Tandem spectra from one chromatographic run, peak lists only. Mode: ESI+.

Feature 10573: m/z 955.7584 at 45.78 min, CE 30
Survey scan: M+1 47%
n,Peak m/z,Int.
1,69.071,47
2,73.029,42
3,95.086,50
4,122.851,42
5,403.282,63
6,475.304,62
7,487.377,94
8,515.367,66
9,531.372,66
10,700.956,50
11,779.236,66
12,797.624,100
13,936.893,52

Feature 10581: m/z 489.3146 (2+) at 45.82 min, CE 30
n,Peak m/z,Int.
1,72.330,10
2,73.029,14
3,87.045,23
4,89.061,100
5,91.589,21
6,91.595,38
7,93.757,12
8,107.072,12
9,133.087,95
10,138.539,11
11,149.118,15
12,162.045,11
13,177.113,23
14,224.703,14
15,224.836,13
16,259.986,13
17,289.414,13
18,299.601,12
19,304.685,13
20,319.930,14
21,327.256,22
22,341.627,12
23,629.420,13

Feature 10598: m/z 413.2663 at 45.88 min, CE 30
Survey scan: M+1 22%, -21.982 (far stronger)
n,Peak m/z,Int.
1,140.122,9
2,146.828,8
3,210.972,18
4,226.967,20
5,251.003,100
6,253.021,9
7,258.084,9
8,269.014,96
9,275.009,8
10,287.024,9
11,311.061,76
12,329.075,9
13,371.120,11

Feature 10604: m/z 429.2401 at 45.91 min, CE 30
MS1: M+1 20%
n,Peak m/z,Int.
1,50.101,17
2,52.722,17
3,55.684,16
4,73.292,19
5,83.891,20
6,90.168,19
7,91.590,100
8,91.596,51
9,101.523,20
10,123.272,24
11,137.602,23
12,327.078,47
13,362.541,23

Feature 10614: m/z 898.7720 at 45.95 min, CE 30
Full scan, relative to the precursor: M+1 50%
n,Peak m/z,Int.
1,71.086,42
2,81.071,93
3,105.928,40
4,109.102,100
5,127.000,40
6,130.921,46
7,305.717,44
8,467.372,66
9,469.832,46
10,593.899,43
11,764.527,49
12,894.045,52

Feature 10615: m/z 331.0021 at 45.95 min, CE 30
n,Peak m/z,Int.
1,62.977,3
2,98.985,100
3,133.079,3
4,159.041,15
5,170.891,3
6,176.990,7
7,186.855,3
8,225.043,3
9,244.794,3
10,257.830,3
11,296.205,3

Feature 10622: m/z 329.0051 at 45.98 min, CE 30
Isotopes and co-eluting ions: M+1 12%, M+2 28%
n,Peak m/z,Int.
1,98.985,100
2,159.042,15
3,174.993,8
4,176.990,4
5,184.970,10
6,227.017,4
7,229.965,1

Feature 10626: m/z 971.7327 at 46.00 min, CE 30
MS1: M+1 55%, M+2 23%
n,Peak m/z,Int.
1,146.897,81
2,195.862,82
3,219.992,88
4,407.390,94
5,552.935,100

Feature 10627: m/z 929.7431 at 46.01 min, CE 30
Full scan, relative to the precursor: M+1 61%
n,Peak m/z,Int.
1,154.851,61
2,369.891,72
3,639.706,83
4,723.757,68
5,771.611,100
6,778.949,72

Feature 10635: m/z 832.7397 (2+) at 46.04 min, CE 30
n,Peak m/z,Int.
1,121.101,18
2,135.118,10
3,137.132,9
4,142.973,8
5,152.095,8
6,167.055,11
7,186.618,9
8,211.915,9
9,225.916,11
10,234.156,10
11,236.729,10
12,239.096,17
13,247.243,21
14,257.324,9
15,265.252,17
16,299.063,40
17,311.258,15
18,330.727,12
19,339.293,16
20,355.072,57
21,533.457,87
22,534.466,29
23,535.472,26
24,547.473,17
25,561.488,31
26,603.537,100
27,604.541,37
28,1057.398,14

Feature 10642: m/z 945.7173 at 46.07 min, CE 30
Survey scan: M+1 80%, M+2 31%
n,Peak m/z,Int.
1,67.537,45
2,91.593,100
3,143.467,52
4,586.822,59

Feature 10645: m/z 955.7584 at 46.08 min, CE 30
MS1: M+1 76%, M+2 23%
n,Peak m/z,Int.
1,68.988,62
2,85.109,61
3,134.885,63
4,164.084,90
5,177.999,62
6,204.943,77
7,421.439,95
8,691.947,100
9,798.628,97
10,829.447,99

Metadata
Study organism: Reticulitermes speratus
Mass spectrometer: Q Exactive
Run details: organism: Reticulitermes speratus; tissue: Primary king midgut content; isolate: PKMC_MT552; sex: male
